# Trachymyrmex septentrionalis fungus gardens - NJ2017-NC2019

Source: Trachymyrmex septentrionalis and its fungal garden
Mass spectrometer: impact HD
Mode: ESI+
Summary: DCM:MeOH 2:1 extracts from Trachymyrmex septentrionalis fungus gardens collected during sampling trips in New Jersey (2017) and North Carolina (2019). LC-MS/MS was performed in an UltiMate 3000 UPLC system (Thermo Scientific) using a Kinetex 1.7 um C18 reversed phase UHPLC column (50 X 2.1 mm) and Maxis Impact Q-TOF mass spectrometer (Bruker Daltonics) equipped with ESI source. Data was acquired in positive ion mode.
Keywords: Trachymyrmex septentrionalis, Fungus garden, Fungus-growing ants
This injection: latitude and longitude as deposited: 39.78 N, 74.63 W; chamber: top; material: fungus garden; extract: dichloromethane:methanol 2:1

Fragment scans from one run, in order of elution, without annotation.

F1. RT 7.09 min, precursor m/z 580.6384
580.6384(999)
578.6599(91)
564.6302(5)
563.6297(40)
562.6277(71)
356.3816(8)
353.3884(18)
352.3860(61)
338.3684(6)
328.3505(24)
326.3564(6)
325.3557(40)
324.3524(165)
310.3387(7)
300.3150(24)
298.3233(7)
297.3231(37)
296.3201(187)
282.3029(6)
272.2855(10)
269.2919(17)
268.2871(78)

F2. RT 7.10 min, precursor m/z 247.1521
165.0932(165)
148.0640(322)
125.0628(57)
124.0615(999)
107.0321(38)
83.0316(56)

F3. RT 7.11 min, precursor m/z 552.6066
552.6068(999)
550.6274(102)
536.6027(9)
535.5995(37)
534.5954(94)
324.3528(18)
301.3185(10)
300.3165(71)
298.3274(22)
297.3227(144)
296.3201(640)
282.3028(21)
268.2872(14)

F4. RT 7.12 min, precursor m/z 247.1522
189.0953(45)
165.0925(90)
149.0612(32)
148.0647(227)
125.0619(72)
124.0615(999)
107.0320(133)

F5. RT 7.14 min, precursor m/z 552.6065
552.6063(999)
550.6269(102)
536.6006(7)
535.5997(38)
534.5964(92)
324.3533(14)
301.3182(13)
300.3155(66)
298.3280(15)
297.3231(132)
296.3198(595)
282.3028(22)
268.2876(11)

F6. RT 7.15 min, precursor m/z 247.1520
165.0903(144)
148.0636(189)
125.0616(31)
124.0613(999)
107.0344(37)

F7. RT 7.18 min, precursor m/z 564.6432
564.6424(999)
562.4507(11)
561.5014(10)
561.4150(18)
376.2084(6)
375.2092(11)
358.1967(12)
357.1951(23)
328.3341(6)
327.3233(10)
312.3526(14)
311.2885(13)
310.2982(43)
309.3146(12)
299.2967(15)
284.3219(14)
284.2839(8)
283.2743(7)
282.2684(26)
281.2779(7)
208.1963(6)
109.0732(17)

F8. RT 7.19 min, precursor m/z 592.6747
592.6748(999)
590.6581(22)
590.4752(35)
589.4561(15)
589.3895(9)
503.3550(6)
411.3569(16)
340.3833(11)
284.9973(9)
284.2850(8)
282.3055(12)
179.0865(8)
135.0927(10)
123.0163(8)
71.0539(7)

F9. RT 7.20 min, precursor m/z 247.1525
165.0920(103)
149.0640(43)
148.0635(210)
125.0615(58)
124.0615(999)
109.0373(24)
107.0331(83)
83.0284(36)

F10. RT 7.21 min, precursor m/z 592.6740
592.6739(999)
590.6573(20)
590.4670(10)
590.4275(8)
589.4786(15)
589.4007(11)
411.3594(7)
363.1586(8)
340.3466(7)
338.3682(8)
323.1367(8)
312.3137(7)
284.2852(8)
282.3041(17)
145.0785(10)
105.0434(8)
80.9178(7)

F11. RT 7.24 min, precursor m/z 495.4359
495.4365(999)
493.2770(33)
493.2397(52)
434.4613(34)
177.1425(57)
123.0155(35)

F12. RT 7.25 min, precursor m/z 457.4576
421.4375(70)
411.3580(59)
403.4238(125)
277.2729(38)
151.1255(67)
137.1080(98)
124.0946(42)
123.0914(210)
113.0695(109)
111.0888(65)
110.0775(47)
109.0740(415)
97.0721(136)
96.0603(39)
95.0562(999)
93.0398(34)
85.0705(63)
83.0556(69)
82.0416(34)
81.0385(157)
69.0361(42)
67.0208(78)

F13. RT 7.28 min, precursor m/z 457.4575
421.4333(42)
404.4258(65)
403.4231(191)
179.1611(39)
165.1448(38)
151.1263(69)
138.1111(38)
137.1080(129)
124.0936(33)
123.0913(185)
113.0684(152)
111.0900(103)
110.0768(56)
109.0739(483)
97.0722(221)
96.0601(112)
95.0564(999)
85.0702(31)
83.0546(145)
81.0385(353)
69.0374(52)
67.0206(122)

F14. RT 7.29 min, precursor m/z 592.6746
592.6735(999)
590.6549(19)
590.4659(11)
590.4227(8)
589.4756(10)
589.4316(13)
576.6398(6)
498.2732(9)
497.2781(11)
411.3600(10)
364.1771(6)
363.1614(12)
352.3796(6)
340.3803(9)
338.3709(10)
312.3124(12)
295.2887(8)
295.1483(8)
282.3029(9)

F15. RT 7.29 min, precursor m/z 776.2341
445.1154(108)
430.0894(85)
429.0825(196)
372.0931(94)
371.0924(310)
361.0204(84)
360.0234(134)
359.0205(402)
357.0576(168)
356.0619(341)
355.0611(999)
341.0061(105)
301.0491(95)
300.0527(108)
299.0502(530)
284.9975(241)
281.0382(110)
266.9865(93)
225.0274(110)
224.0486(85)
223.0473(268)
167.0345(152)

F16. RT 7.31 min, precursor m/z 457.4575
421.4387(43)
404.4276(65)
403.4222(201)
337.3332(57)
151.1248(83)
137.1080(242)
125.1060(48)
123.0914(236)
113.0698(130)
111.0898(112)
110.0777(74)
109.0734(566)
97.0711(185)
96.0611(133)
95.0561(999)
93.0409(50)
85.0712(80)
83.0548(104)
81.0384(401)
71.0528(55)
69.0348(60)
67.0208(178)

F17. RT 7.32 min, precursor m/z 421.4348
419.3336(136)
419.2334(103)
163.1276(71)
154.0335(143)
153.0333(999)
151.1252(66)
137.1089(54)
125.0342(49)
123.0920(100)
114.1005(120)
109.0732(143)
97.0734(70)
95.0546(208)
85.0342(51)
81.0381(121)

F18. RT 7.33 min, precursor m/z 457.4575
421.4348(72)
411.3587(32)
404.4235(60)
403.4221(141)
337.3389(44)
193.1755(39)
165.1411(55)
151.1255(47)
137.1087(205)
123.0910(332)
113.0690(82)
111.0900(148)
110.0786(55)
109.0737(550)
97.0729(138)
96.0600(67)
95.0566(999)
85.0697(43)
83.0546(61)
81.0386(369)
71.0526(35)
67.0209(75)

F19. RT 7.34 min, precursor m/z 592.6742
592.6746(999)
590.5527(6)
590.4767(12)
590.4252(7)
590.3958(6)
589.4414(14)
589.3353(9)
547.2838(7)
533.2456(5)
411.3575(11)
363.1718(5)
352.3817(8)
340.3871(8)
340.3544(9)
311.2839(8)
296.3211(11)
284.3166(9)
283.2466(6)
237.0925(9)
148.0981(6)
123.0929(8)

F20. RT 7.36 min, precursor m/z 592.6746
592.6738(999)
590.6586(13)
590.4287(7)
589.4784(7)
589.4308(13)
576.6401(8)
533.4662(6)
352.3928(11)
341.3877(7)
340.3479(5)
312.3160(6)
311.2807(8)
296.3263(7)
284.2836(8)
282.3073(6)
236.2229(8)
163.1253(6)
147.0594(5)
135.0919(5)
109.0743(7)
95.0602(6)

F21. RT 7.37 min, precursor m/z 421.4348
419.3418(80)
419.3028(59)
419.2759(44)
419.2303(64)
363.1684(38)
321.1329(38)
154.0349(78)
153.0330(999)
151.1257(37)
141.0310(48)
137.1096(48)
135.0916(38)
125.0354(94)
121.0751(54)
114.1010(130)
109.0745(120)
95.0567(127)

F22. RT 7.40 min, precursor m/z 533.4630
533.4619(999)
531.4460(101)
531.3898(25)
531.3591(24)
531.3086(9)
530.4134(11)
491.4632(14)
490.4539(38)
296.3222(8)
284.3227(22)
282.2689(13)
231.1954(8)
137.1078(9)
85.0706(10)

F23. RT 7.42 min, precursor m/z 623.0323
623.0319(999)
621.4490(98)
558.0159(262)
541.0075(71)
540.0042(816)
477.9853(276)
475.9892(175)
457.9816(39)
455.9829(149)
415.9671(90)
413.9711(115)
393.9642(186)
351.9518(73)
333.9391(36)
331.9450(97)
289.9318(51)
269.9222(40)

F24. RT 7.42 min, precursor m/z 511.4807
508.5771(135)
476.4373(208)
433.4362(464)
416.4300(199)
415.4252(999)
333.3422(149)
283.2519(313)
256.2483(357)
177.1429(115)
163.1261(102)
149.1100(456)
137.1104(130)
136.0959(106)
135.0924(753)
123.0910(225)
121.0755(643)
111.0894(102)
109.0742(253)
107.0581(167)
95.0563(272)
93.0400(155)
81.0402(189)

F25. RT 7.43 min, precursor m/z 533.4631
533.4633(999)
531.4473(87)
531.3879(42)
531.3372(14)
531.3011(13)
530.4615(14)
530.3425(15)
499.3692(23)
491.4538(24)
490.4572(49)
285.3205(13)
284.3199(36)
191.0846(21)
109.0745(14)

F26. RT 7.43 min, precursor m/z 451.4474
449.1963(177)
391.1965(61)
205.0282(116)
187.0174(999)
135.0928(85)
121.0748(67)
110.0760(59)
109.0733(82)
95.0564(132)

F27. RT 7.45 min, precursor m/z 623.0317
623.0317(999)
621.4536(54)
558.0151(263)
541.0075(89)
540.0040(848)
478.9831(39)
477.9859(292)
475.9903(175)
457.9802(57)
455.9824(184)
415.9671(110)
413.9703(121)
395.9612(41)
393.9639(170)
351.9511(60)
333.9393(42)
331.9446(92)
289.9306(46)

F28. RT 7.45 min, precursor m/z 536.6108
536.6108(999)
534.5985(7)
534.4651(145)
534.3996(12)
533.4617(239)
533.3661(8)
491.4605(8)
490.4560(6)
311.2827(21)
296.3220(8)
286.3032(6)
284.3194(30)
284.2752(5)
282.2640(13)
281.2765(5)
264.2568(8)
256.2521(20)
209.0624(7)
174.0534(8)

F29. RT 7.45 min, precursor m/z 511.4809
508.5786(130)
476.4412(269)
458.4326(112)
434.4368(147)
433.4365(301)
416.4279(175)
415.4247(999)
413.4111(107)
283.2528(284)
256.2517(366)
177.1438(127)
163.1265(142)
149.1095(399)
135.0924(992)
122.0791(122)
121.0752(898)
109.0734(175)
107.0576(150)
97.0733(122)
95.0558(240)
93.0407(168)
81.0384(208)

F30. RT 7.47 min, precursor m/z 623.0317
623.0317(999)
621.4485(77)
558.0161(251)
541.0058(95)
540.0049(864)
477.9859(346)
475.9891(164)
457.9773(47)
455.9833(189)
415.9676(117)
413.9712(128)
393.9648(170)
373.9544(36)
353.9469(45)
351.9531(74)
331.9443(103)
289.9290(55)
287.9350(41)
269.9249(37)

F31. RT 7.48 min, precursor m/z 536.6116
536.6111(999)
534.5969(11)
534.4675(138)
534.3946(11)
533.5649(7)
533.4631(297)
491.4627(9)
490.4615(19)
351.1695(6)
312.2901(6)
311.2832(14)
297.3250(6)
296.3206(12)
284.3190(31)
284.2840(15)
283.2552(6)
282.3057(6)
282.2663(21)
262.2451(8)
256.2529(22)
249.0926(6)
223.0505(6)

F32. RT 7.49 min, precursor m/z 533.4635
533.4624(999)
531.4387(80)
531.3716(31)
491.4649(22)
490.4558(64)
285.3217(12)
284.3197(50)
282.2659(25)

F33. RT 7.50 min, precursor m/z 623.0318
623.0326(996)
559.0173(37)
558.0148(311)
541.0075(93)
540.0042(999)
478.9887(37)
477.9863(336)
475.9905(222)
457.9801(64)
455.9828(201)
415.9670(119)
413.9715(124)
395.9612(49)
393.9636(202)
353.9476(58)
351.9503(78)
331.9443(111)
290.9153(51)
289.9312(77)
269.9236(53)
125.9663(44)

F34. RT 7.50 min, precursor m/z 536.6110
536.6116(999)
534.5904(8)
534.4655(98)
534.4045(9)
533.4632(144)
533.4046(7)
533.2979(6)
491.4570(11)
490.4564(6)
311.2830(14)
296.3228(6)
284.3224(28)
284.2839(8)
282.3097(5)
282.2681(18)
256.2494(25)
123.0162(6)

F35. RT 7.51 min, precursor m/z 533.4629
533.4615(999)
531.4510(67)
531.3809(123)
531.3358(38)
530.4434(31)
530.4127(26)
515.4445(25)
490.4596(42)
475.4034(34)
284.3186(57)
282.3190(30)
282.2636(48)
191.0910(35)
109.0736(29)

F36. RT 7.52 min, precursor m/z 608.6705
608.6699(999)
606.6540(18)
591.6641(39)
590.6589(63)
357.3888(7)
356.3798(21)
354.3956(6)
353.3894(50)
352.3857(210)
339.3709(5)
338.3695(11)
324.3524(16)
300.3152(29)
298.3254(7)
297.3245(53)
296.3203(209)
282.3042(12)

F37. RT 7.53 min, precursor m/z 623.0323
623.0320(999)
558.0150(252)
541.0077(90)
540.0045(885)
477.9855(346)
475.9903(159)
457.9788(58)
455.9825(159)
415.9679(110)
413.9701(130)
395.9608(44)
393.9631(170)
373.9544(42)
353.9453(40)
351.9524(86)
331.9446(101)
289.9298(46)

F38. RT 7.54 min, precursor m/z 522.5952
522.5952(999)
520.4946(11)
520.4417(23)
520.3314(9)
519.4449(35)
506.5586(13)
296.3224(27)
283.2544(9)
270.3074(31)
269.2904(10)
268.2897(27)
109.0730(9)

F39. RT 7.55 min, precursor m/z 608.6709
608.6703(999)
606.6585(17)
605.4711(6)
592.6670(7)
591.6650(31)
590.6592(77)
357.3832(7)
356.3807(25)
354.3977(7)
353.3885(67)
352.3857(199)
338.3709(12)
324.3524(15)
301.3161(6)
300.3156(31)
298.3242(6)
297.3236(57)
296.3206(228)
282.3023(12)

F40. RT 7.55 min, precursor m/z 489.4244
489.4247(999)
487.4995(15)
487.4089(445)
487.3611(50)
487.3149(22)
486.4034(15)

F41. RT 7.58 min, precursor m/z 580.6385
580.6387(999)
578.6583(88)
564.6387(12)
563.6321(47)
562.6280(81)
356.3810(7)
353.3879(22)
352.3851(71)
329.3525(9)
328.3480(28)
326.3597(6)
325.3568(55)
324.3533(206)
310.3379(7)
300.3159(19)
297.3246(39)
296.3205(225)
282.3063(7)
272.2827(7)
269.2911(22)
268.2867(84)

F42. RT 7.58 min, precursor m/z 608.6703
608.6707(999)
606.6545(23)
605.4801(6)
592.6653(6)
591.6637(30)
590.6593(65)
357.3828(6)
356.3813(18)
354.3904(11)
353.3882(54)
352.3857(190)
338.3705(17)
324.3546(9)
300.3151(22)
298.3264(6)
297.3231(44)
296.3195(196)
282.3025(7)

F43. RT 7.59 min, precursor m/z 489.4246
489.4247(999)
487.4090(409)
487.3014(8)

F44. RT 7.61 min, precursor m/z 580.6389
580.6384(999)
578.6589(97)
564.6390(8)
563.6296(33)
562.6266(85)
356.3816(8)
354.3940(6)
353.3895(26)
352.3849(71)
328.3491(15)
326.3576(7)
325.3557(52)
324.3537(190)
310.3374(7)
300.3150(23)
297.3216(42)
296.3197(185)
282.3025(10)
272.2833(13)
269.2899(20)
268.2881(85)

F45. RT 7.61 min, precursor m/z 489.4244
489.4243(999)
487.4094(514)
487.3141(10)

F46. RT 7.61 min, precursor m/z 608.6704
608.6699(999)
606.6527(16)
605.4803(8)
591.6628(37)
590.6573(60)
356.3821(24)
354.3935(7)
353.3896(55)
352.3860(193)
338.3679(14)
325.3555(5)
324.3539(9)
301.3170(7)
300.3151(17)
297.3232(40)
296.3206(192)
282.3048(9)

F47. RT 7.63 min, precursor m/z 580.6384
580.6381(999)
578.6579(97)
564.6337(9)
563.6316(41)
562.6288(75)
356.3791(7)
353.3884(20)
352.3842(71)
328.3481(16)
325.3560(54)
324.3528(200)
310.3357(12)
301.3190(7)
300.3159(20)
297.3231(42)
296.3203(199)
282.3051(12)
272.2834(9)
269.2891(17)
268.2870(93)

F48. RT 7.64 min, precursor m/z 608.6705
608.6694(999)
606.6572(17)
605.4676(5)
591.6640(31)
590.6581(68)
356.3803(19)
353.3887(48)
352.3852(195)
338.3697(8)
324.3516(10)
301.3208(5)
300.3141(28)
298.3272(6)
297.3231(46)
296.3203(220)
282.3036(11)

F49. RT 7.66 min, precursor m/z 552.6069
552.6060(999)
550.6264(109)
536.6046(7)
535.5987(36)
534.5941(83)
324.3549(9)
301.3162(14)
300.3152(61)
298.3248(10)
297.3232(127)
296.3202(603)
283.3068(8)
282.3044(22)
268.2873(11)

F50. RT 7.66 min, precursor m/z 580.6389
580.6389(999)
578.6583(90)
564.6325(9)
563.6299(34)
562.6291(82)
356.3817(13)
353.3886(16)
352.3852(67)
328.3473(17)
325.3563(37)
324.3525(145)
310.3359(8)
300.3146(21)
297.3247(31)
296.3199(166)
282.3012(6)
272.2820(5)
269.2911(13)
268.2878(73)

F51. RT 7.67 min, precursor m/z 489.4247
489.4239(999)
487.4085(567)

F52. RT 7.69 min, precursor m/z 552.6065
552.6061(999)
550.6246(106)
536.5999(7)
535.5997(37)
534.5944(88)
324.3505(17)
301.3187(19)
300.3154(69)
298.3299(14)
297.3232(131)
296.3199(612)
283.3066(8)
282.3045(27)
268.2884(14)

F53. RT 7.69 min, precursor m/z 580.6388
580.6382(999)
578.6592(94)
564.6362(5)
563.6302(28)
562.6273(74)
356.3819(8)
353.3904(19)
352.3852(60)
329.3521(5)
328.3477(18)
325.3565(47)
324.3526(139)
310.3342(8)
300.3151(21)
298.3283(6)
297.3234(35)
296.3207(154)
272.2810(8)
269.2910(12)
268.2868(73)

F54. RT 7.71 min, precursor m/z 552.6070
552.6060(999)
550.6266(108)
536.6011(7)
535.5986(38)
534.5948(97)
324.3534(17)
301.3175(14)
300.3159(63)
298.3264(14)
297.3234(133)
296.3200(620)
282.3047(24)
268.2867(17)

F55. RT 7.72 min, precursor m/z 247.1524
189.0965(32)
165.0929(139)
148.0634(244)
125.0667(77)
124.0615(999)
107.0331(96)
83.0288(32)

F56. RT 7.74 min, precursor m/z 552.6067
552.6068(999)
550.6257(114)
535.5989(40)
534.5963(95)
324.3525(12)
301.3177(14)
300.3156(58)
298.3296(15)
297.3233(141)
296.3201(621)
282.3044(23)
268.2878(19)

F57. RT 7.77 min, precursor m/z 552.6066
552.6059(999)
550.6268(113)
536.6031(10)
535.5975(32)
534.5958(78)
324.3531(13)
301.3172(13)
300.3153(63)
298.3269(16)
297.3234(130)
296.3199(554)
283.3034(6)
282.3033(24)
268.2869(15)

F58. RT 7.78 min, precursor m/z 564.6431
564.6430(999)
562.4864(17)
562.2960(6)
561.5290(9)
561.4923(12)
561.3987(11)
561.3250(8)
527.4021(7)
324.3500(6)
312.3547(10)
312.3163(13)
310.3046(13)
284.3202(13)
284.2831(16)
283.2585(8)
282.2658(16)
254.2690(6)
237.0937(5)
197.0584(6)
109.0745(7)
95.0549(6)

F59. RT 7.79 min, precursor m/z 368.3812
368.3813(999)
366.3659(42)
284.2808(105)
268.9648(40)
88.0445(66)

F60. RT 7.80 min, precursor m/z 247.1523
165.0915(100)
148.0649(263)
125.0641(59)
124.0615(999)
107.0325(57)
83.0293(20)

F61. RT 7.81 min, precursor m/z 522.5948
522.5948(999)
520.2695(17)
519.4682(13)
519.3987(19)
457.3552(16)
296.3185(16)
295.1392(17)
283.2504(12)
270.3054(33)
270.2304(11)
268.2873(38)
194.1720(11)
179.0499(15)
149.1100(13)
95.0588(19)
85.0696(14)
71.0508(13)

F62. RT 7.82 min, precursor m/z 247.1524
165.0928(158)
148.0640(288)
125.0683(33)
124.0610(999)
107.0322(43)
83.0302(45)

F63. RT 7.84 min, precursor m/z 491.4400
491.4399(999)
489.4251(620)
489.3519(52)
475.2726(43)
177.0698(41)
